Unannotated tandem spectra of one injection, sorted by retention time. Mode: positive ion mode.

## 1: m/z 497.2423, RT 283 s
96.053 0.046, 98.063 0.054, 126.066 0.425, 138.066 1.000, 138.110 0.079,
139.076 0.042, 141.083 0.049, 144.077 0.208, 168.083 0.124, 186.091 0.238,
187.092 0.041, 230.144 0.042, 244.196 0.050, 256.150 0.044, 261.118 0.059,
264.977 0.056, 276.132 0.235, 279.141 0.053, 302.947 0.080, 319.970 0.075,
326.213 0.044, 403.213 0.055, 441.243 0.047

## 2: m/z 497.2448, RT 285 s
96.054 0.105, 97.055 0.060, 98.994 0.056, 112.103 0.059, 126.067 0.477,
127.074 0.072, 134.995 0.052, 138.008 0.074, 138.035 0.064, 138.067 1.000,
139.071 0.060, 144.079 0.184, 145.079 0.049, 156.084 0.057, 168.082 0.308,
182.076 0.060, 186.092 0.246, 187.095 0.063, 204.100 0.076, 256.152 0.063,
266.133 0.050, 276.133 0.374, 277.139 0.079, 295.062 0.048, 320.965 0.177,
345.108 0.049, 398.198 0.062, 469.273 0.050

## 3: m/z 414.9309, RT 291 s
120.978 1.000, 128.078 0.032, 138.991 0.052, 141.121 0.039, 143.094 0.045,
149.074 0.105, 155.100 0.056, 160.095 0.032, 169.114 0.073, 171.090 0.074,
187.086 0.049, 218.960 0.136, 220.934 0.028, 226.138 0.050, 240.118 0.034,
244.148 0.184, 245.137 0.089, 254.976 0.114, 268.151 0.099, 301.177 0.041,
302.177 0.050, 311.212 0.030, 316.933 0.034, 318.921 0.091, 334.941 0.040,
336.944 0.095, 340.227 0.034, 365.712 0.030

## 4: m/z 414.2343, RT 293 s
105.043 0.091, 110.083 0.057, 120.976 1.000, 138.992 0.096, 141.112 0.052,
143.092 0.152, 146.044 0.043, 147.093 0.044, 148.087 0.049, 149.069 0.139,
155.093 0.143, 169.106 0.112, 171.093 0.196, 218.965 0.076, 226.141 0.043,
240.112 0.067, 244.150 0.303, 245.157 0.090, 254.977 0.085, 256.957 0.062,
268.149 0.053, 284.166 0.042, 301.175 0.121, 311.200 0.045, 318.921 0.073,
336.938 0.115, 357.872 0.052, 414.238 0.071

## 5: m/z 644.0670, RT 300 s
250.182 0.074, 252.910 0.059, 267.911 0.142, 268.914 0.107, 270.924 0.109,
280.316 0.056, 285.919 0.429, 286.919 0.063, 287.203 0.056, 290.915 0.067,
301.698 0.062, 319.195 0.057, 333.999 0.179, 335.189 0.058, 347.880 0.516,
348.896 0.067, 350.886 0.143, 365.894 1.000, 366.903 0.137, 367.903 0.054,
368.897 0.130, 370.895 0.081, 383.201 0.058, 386.906 0.097, 445.876 0.134,
495.798 0.075, 545.981 0.060, 549.277 0.073

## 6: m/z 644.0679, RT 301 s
115.094 0.048, 195.098 0.043, 212.123 0.053, 235.972 0.048, 249.901 0.139,
252.900 0.068, 267.904 0.162, 268.913 0.134, 270.912 0.045, 285.892 0.061,
285.922 0.139, 286.922 0.052, 309.184 0.082, 332.898 0.046, 347.843 0.044,
347.879 0.771, 348.080 0.070, 348.892 0.070, 352.936 0.061, 365.847 0.045,
365.894 1.000, 368.903 0.072, 398.684 0.065, 445.864 0.101, 448.274 0.052,
451.282 0.048, 453.737 0.052, 628.291 0.046

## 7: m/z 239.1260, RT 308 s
95.053 0.096, 109.074 0.078, 119.059 0.492, 123.056 0.305, 130.074 0.052,
136.087 1.000, 137.087 0.085, 145.131 0.078, 146.069 0.141, 147.055 0.326,
147.082 0.065, 148.046 0.056, 165.067 0.079, 165.142 0.067, 166.074 0.058,
167.073 0.065, 181.128 0.058, 183.127 0.082, 186.969 0.058, 188.942 0.070,
190.937 0.095, 190.978 0.078, 194.086 0.093

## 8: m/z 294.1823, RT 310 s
98.991 0.071, 101.113 0.030, 112.050 0.162, 116.119 0.036, 126.066 0.033,
128.118 0.080, 132.115 0.043, 136.097 0.033, 140.119 0.041, 143.070 0.033,
155.098 0.036, 161.081 0.079, 164.115 0.044, 166.145 0.052, 168.111 0.042,
170.132 0.050, 182.134 0.050, 194.132 0.044, 212.149 0.261, 213.155 0.044,
230.157 1.000, 231.158 0.075, 248.169 0.058, 258.157 0.361, 259.157 0.090,
276.057 0.036, 276.168 0.156, 277.175 0.071

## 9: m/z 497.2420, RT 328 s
98.068 0.130, 110.080 0.098, 114.058 0.081, 126.066 0.687, 127.067 0.093,
137.049 0.073, 138.067 1.000, 139.075 0.164, 144.076 0.538, 158.094 0.070,
166.064 0.073, 168.079 0.299, 176.065 0.070, 186.091 0.326, 187.096 0.090,
189.105 0.077, 198.103 0.084, 204.106 0.080, 215.123 0.066, 238.193 0.061,
252.752 0.068, 254.959 0.077, 265.137 0.064, 276.132 0.653, 277.127 0.062,
313.185 0.060, 355.002 0.065, 479.220 0.078

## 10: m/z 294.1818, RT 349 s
108.099 0.052, 124.091 0.060, 125.092 0.051, 129.109 0.115, 136.084 0.084,
143.069 0.070, 144.120 0.070, 146.074 0.097, 156.069 0.066, 161.085 0.076,
170.135 0.101, 174.089 0.052, 194.121 0.064, 202.119 0.061, 210.132 0.065,
212.150 0.260, 220.093 0.074, 230.103 0.055, 230.158 1.000, 231.163 0.101,
232.174 0.054, 247.165 0.188, 258.156 0.432, 259.166 0.083, 275.157 0.129,
276.170 0.257, 277.169 0.049, 292.194 0.051

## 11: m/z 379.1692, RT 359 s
102.062 0.144, 125.084 0.060, 130.060 1.000, 131.064 0.145, 143.092 0.051,
144.077 0.043, 146.085 0.048, 148.076 0.247, 149.083 0.037, 172.072 0.111,
173.076 0.063, 190.087 0.272, 196.114 0.082, 197.034 0.041, 216.136 0.037,
219.096 0.051, 226.133 0.044, 227.122 0.041, 232.139 0.049, 233.087 0.052,
248.136 0.050, 263.993 0.039, 292.200 0.041, 296.177 0.039, 321.717 0.040,
323.209 0.039, 341.209 0.051, 377.216 0.036

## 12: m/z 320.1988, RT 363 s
95.071 0.065, 96.053 0.093, 98.070 0.232, 107.061 0.058, 114.050 0.076,
130.068 0.100, 134.071 0.058, 135.072 0.068, 138.069 0.057, 139.064 0.069,
146.071 0.060, 147.130 0.097, 155.096 0.078, 156.094 0.066, 166.077 0.070,
187.084 0.061, 207.113 0.063, 216.117 0.251, 217.125 0.075, 232.162 0.122,
233.150 0.443, 234.155 0.059, 261.145 1.000, 262.154 0.160, 275.140 0.073,
275.174 0.058, 303.164 0.127, 320.201 0.360

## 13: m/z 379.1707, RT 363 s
102.064 0.094, 105.042 0.059, 127.908 0.050, 129.115 0.049, 130.062 1.000,
131.066 0.106, 136.071 0.059, 140.053 0.050, 148.074 0.067, 156.044 0.052,
156.082 0.041, 159.093 0.049, 164.943 0.043, 172.071 0.136, 173.996 0.041,
185.123 0.048, 190.062 0.047, 190.085 0.241, 191.095 0.051, 197.114 0.059,
216.154 0.049, 235.138 0.041, 246.797 0.045, 270.138 0.066, 316.099 0.046,
341.202 0.115, 342.227 0.049, 359.859 0.046

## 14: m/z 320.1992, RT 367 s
98.068 0.107, 98.091 0.031, 100.081 0.023, 107.058 0.068, 112.099 0.032,
113.082 0.030, 134.070 0.066, 136.086 0.160, 137.084 0.027, 139.094 0.024,
142.060 0.025, 146.073 0.035, 154.085 0.025, 155.093 0.094, 162.068 0.030,
162.115 0.024, 177.133 0.033, 188.109 0.027, 189.106 0.024, 216.123 0.158,
219.100 0.037, 233.149 0.505, 234.148 0.070, 260.163 0.067, 261.146 1.000,
262.150 0.302, 303.176 0.095, 320.196 0.354

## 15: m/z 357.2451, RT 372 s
96.096 0.056, 101.118 0.069, 129.115 0.361, 130.060 0.289, 130.099 0.307,
131.054 0.051, 133.073 0.048, 138.101 0.250, 145.103 0.062, 147.088 0.563,
147.123 0.252, 148.095 0.085, 159.129 0.050, 169.117 0.047, 183.129 1.000,
183.163 0.663, 184.130 0.074, 187.121 0.049, 198.147 0.052, 211.160 0.125,
228.139 0.063, 243.157 0.058, 246.205 0.134, 256.188 0.146, 260.183 0.154,
261.187 0.063, 271.037 0.069, 357.244 0.759

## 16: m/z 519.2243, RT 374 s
113.030 0.114, 124.047 0.060, 148.047 0.074, 153.076 0.061, 168.089 0.090,
182.115 0.076, 208.075 0.526, 210.102 0.064, 221.132 0.069, 226.088 0.146,
232.051 0.055, 244.098 0.322, 245.105 0.112, 276.200 0.061, 288.145 0.064,
298.115 1.000, 299.032 0.055, 299.117 0.223, 300.122 0.149, 304.667 0.061,
320.202 0.073, 392.126 0.058, 408.844 0.058, 418.168 0.057, 429.187 0.076,
447.193 0.152, 456.283 0.055, 519.224 0.786

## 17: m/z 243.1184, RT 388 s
95.961 0.023, 98.992 0.039, 110.080 0.039, 114.066 0.031, 129.116 0.034,
132.076 0.025, 132.166 0.029, 138.067 0.032, 141.079 0.219, 151.064 0.048,
151.107 0.029, 162.069 0.022, 168.933 0.033, 169.113 0.069, 180.076 0.033,
182.096 0.030, 195.088 0.023, 197.109 1.000, 197.145 0.025, 198.116 0.084,
199.113 0.028, 208.122 0.028, 225.108 0.289, 226.112 0.127, 227.055 0.024

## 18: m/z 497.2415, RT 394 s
96.054 0.092, 98.070 0.069, 109.037 0.059, 126.065 0.768, 133.042 0.079,
138.066 1.000, 139.067 0.054, 144.077 0.341, 145.076 0.072, 153.075 0.053,
155.102 0.083, 168.080 0.176, 170.071 0.056, 171.084 0.092, 172.090 0.058,
186.091 0.270, 204.103 0.227, 205.099 0.052, 265.108 0.155, 266.129 0.052,
272.862 0.062, 276.096 0.073, 276.138 0.244, 281.138 0.062, 281.196 0.055,
286.197 0.060, 312.155 0.061, 404.712 0.060

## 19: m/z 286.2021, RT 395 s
109.108 0.025, 114.099 0.056, 125.080 0.031, 140.086 0.025, 155.093 0.127,
156.033 0.032, 165.147 0.039, 167.097 0.045, 168.085 0.030, 171.122 0.028,
173.150 0.028, 176.094 0.035, 181.153 0.023, 183.165 1.000, 183.204 0.028,
184.166 0.107, 185.115 0.029, 189.143 0.168, 195.095 0.028, 201.097 0.024,
205.962 0.027, 207.166 0.024, 211.110 0.029, 211.162 0.052, 212.159 0.040,
244.192 0.030, 265.937 0.029, 266.057 0.032

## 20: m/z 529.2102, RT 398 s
104.064 0.055, 110.078 0.036, 127.097 0.042, 133.042 0.153, 144.082 0.041,
150.070 0.312, 152.064 0.034, 155.097 0.040, 171.091 0.295, 173.090 0.052,
175.138 0.042, 188.092 0.047, 191.083 0.040, 219.099 0.447, 220.104 0.048,
234.097 0.042, 246.209 0.034, 261.110 0.036, 265.110 1.000, 266.086 0.035,
266.112 0.060, 267.101 0.059, 286.208 0.036, 359.186 0.045, 371.152 0.035,
427.270 0.037, 441.206 0.036, 527.303 0.036

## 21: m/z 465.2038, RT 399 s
104.061 0.071, 112.056 0.040, 127.098 0.042, 133.041 0.086, 144.077 0.043,
150.070 0.529, 151.075 0.065, 154.066 0.124, 154.974 0.040, 159.121 0.033,
171.092 0.487, 217.096 0.193, 219.098 0.390, 220.108 0.052, 229.073 0.088,
230.088 0.049, 247.090 0.119, 248.081 0.060, 265.108 1.000, 266.123 0.045,
267.105 0.047, 305.000 0.037, 309.033 0.070, 325.058 0.038, 327.048 0.087,
328.042 0.034, 328.066 0.049, 346.051 0.033

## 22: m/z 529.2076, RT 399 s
104.061 0.141, 105.062 0.054, 106.057 0.042, 133.043 0.314, 142.061 0.047,
150.071 0.658, 151.081 0.085, 154.064 0.104, 171.092 0.476, 172.096 0.077,
183.168 0.043, 189.104 0.047, 203.118 0.058, 217.101 0.132, 219.101 0.352,
221.098 0.043, 223.130 0.039, 227.127 0.048, 229.083 0.075, 247.097 0.048,
265.106 1.000, 266.106 0.105, 267.109 0.048, 286.200 0.080, 287.088 0.048,
297.162 0.052, 319.022 0.039, 341.179 0.041

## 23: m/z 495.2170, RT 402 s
104.063 0.070, 126.067 0.050, 127.063 0.051, 131.093 0.063, 133.040 0.196,
135.047 0.046, 138.070 0.214, 139.072 0.039, 150.071 0.408, 152.075 0.082,
155.074 0.039, 171.091 0.183, 172.091 0.050, 184.096 0.054, 186.088 0.043,
188.115 0.047, 206.946 0.039, 219.097 0.340, 229.067 0.040, 247.105 0.048,
263.145 0.043, 265.109 1.000, 266.110 0.081, 276.133 0.091, 327.034 0.041,
329.039 0.044, 356.176 0.039, 444.775 0.042

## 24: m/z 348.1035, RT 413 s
120.050 0.043, 126.066 0.055, 127.100 0.057, 128.041 0.044, 132.052 0.070,
136.074 1.000, 137.077 0.186, 138.074 0.050, 155.094 0.040, 168.025 0.061,
168.118 0.060, 187.985 0.043, 226.143 0.059, 233.054 0.056, 243.041 0.040,
253.105 0.043, 266.133 0.056, 267.162 0.108

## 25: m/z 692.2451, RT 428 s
120.090 0.156, 149.071 0.030, 166.072 0.023, 166.101 1.000, 167.107 0.112,
171.100 0.020, 622.087 0.114, 623.104 0.023

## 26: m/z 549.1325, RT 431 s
121.097 0.058, 166.098 0.222, 183.029 0.050, 183.120 0.060, 188.085 1.000,
189.090 0.096, 190.091 0.058, 208.158 0.050, 215.045 0.048, 227.129 0.062,
235.102 0.065, 238.111 0.051, 240.064 0.057, 263.081 0.050, 272.016 0.051,
277.182 0.051, 287.100 0.122, 299.164 0.049, 348.151 0.050, 367.194 0.061,
376.179 0.051, 378.763 0.061, 383.188 0.050, 385.155 0.060, 476.025 0.065

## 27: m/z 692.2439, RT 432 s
120.091 0.249, 149.066 0.029, 166.101 1.000, 167.103 0.074, 348.109 0.021,
622.083 0.109, 623.098 0.021

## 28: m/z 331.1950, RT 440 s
103.062 0.111, 105.040 0.027, 107.057 0.029, 120.091 1.000, 120.966 0.020,
121.088 0.056, 127.098 0.047, 128.113 0.025, 131.063 0.072, 141.101 0.030,
149.072 0.106, 163.034 0.025, 163.975 0.022, 166.100 0.392, 169.148 0.036,
183.111 0.020, 191.016 0.032, 192.116 0.021, 204.005 0.024, 213.145 0.020,
221.145 0.025, 236.135 0.026

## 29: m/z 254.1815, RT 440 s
110.065 0.061, 122.090 0.052, 125.077 0.150, 128.042 0.063, 129.087 0.073,
136.057 0.085, 149.133 0.090, 155.096 0.067, 167.133 0.427, 168.136 0.108,
169.151 0.113, 173.102 0.066, 191.014 0.045, 194.148 0.081, 194.995 0.050,
195.129 1.000, 196.123 0.075, 197.140 0.181, 254.178 0.136

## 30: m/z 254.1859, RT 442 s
96.051 0.076, 98.067 0.117, 99.098 0.070, 104.113 0.092, 108.054 0.065,
115.093 0.066, 125.082 0.157, 127.098 0.087, 146.076 0.055, 149.036 0.079,
151.141 0.084, 152.083 0.068, 152.119 0.049, 154.093 0.064, 166.154 0.055,
167.137 0.123, 169.148 0.223, 194.152 0.095, 195.000 0.063, 195.129 1.000,
195.169 0.060, 196.130 0.162, 196.164 0.087, 197.146 0.266, 208.967 0.049,
239.185 0.055

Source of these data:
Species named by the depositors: Colostethus panamansis
Acquired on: maXis
Study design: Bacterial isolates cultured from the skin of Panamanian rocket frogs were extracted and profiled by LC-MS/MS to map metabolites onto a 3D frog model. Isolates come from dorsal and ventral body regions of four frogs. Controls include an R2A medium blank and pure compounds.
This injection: medium: R2A broth; extract: ethyl acetate; setting: dorsal skin
Title: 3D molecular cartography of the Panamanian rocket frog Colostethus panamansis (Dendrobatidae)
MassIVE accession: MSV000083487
